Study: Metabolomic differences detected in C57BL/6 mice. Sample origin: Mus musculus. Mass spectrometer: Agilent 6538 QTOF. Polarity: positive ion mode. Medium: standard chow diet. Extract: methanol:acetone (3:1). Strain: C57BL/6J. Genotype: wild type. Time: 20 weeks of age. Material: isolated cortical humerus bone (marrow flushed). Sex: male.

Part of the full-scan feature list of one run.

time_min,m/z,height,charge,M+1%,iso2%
3.46,1132.712,1.3e3,-,-,-
3.46,142.119,1.1e3,-,-,-
3.48,420.882,7.8e3,-,-,-
3.48,172.130,6.2e3,-,-,-
3.48,135.102,5.1e3,-,-,-
3.48,437.190,3.6e3,-,-,-
3.48,614.810,3.2e3,-,-,-
3.48,546.823,2.9e3,-,-,-
3.48,715.361,2.6e3,-,-,-
3.48,368.864,2.3e3,-,-,-
3.48,436.856,2.3e3,-,-,-
3.48,606.885,2.3e3,-,-,-
3.50,107.070,6.2e3,-,-,-
3.50,402.822,4.8e3,-,-,-
3.50,106.062,4.4e3,-,-,-
3.50,617.357,3.7e3,-,-,-
3.50,495.231,2.7e3,-,-,-
3.50,1109.667,2.1e3,-,-,-
3.50,132.099,1.9e3,-,-,-
3.53,208.886,7.6e3,-,-,-
3.53,266.846,4.5e3,-,-,-
3.53,138.904,4.3e3,-,-,-
3.53,382.759,4.0e3,-,-,-
3.53,508.703,3.3e3,-,-,-
3.53,324.805,3.0e3,-,-,-
3.53,450.747,2.9e3,-,-,-
3.53,469.184,2.5e3,-,-,-
3.53,624.620,2.4e3,-,-,-
3.53,566.665,2.4e3,-,-,-
3.53,510.705,2.1e3,-,-,-
3.53,168.097,1.9e3,-,-,-
3.53,268.844,1.4e3,-,-,-
3.55,254.821,7.8e3,-,-,-
3.55,196.860,5.6e3,-,-,-
3.55,258.812,4.6e3,-,-,-
3.55,408.763,3.2e3,-,-,-
3.55,498.674,2.8e3,-,-,-
3.55,140.899,2.7e3,-,-,-
3.55,582.638,2.4e3,-,-,-
3.55,380.761,2.3e3,-,-,-
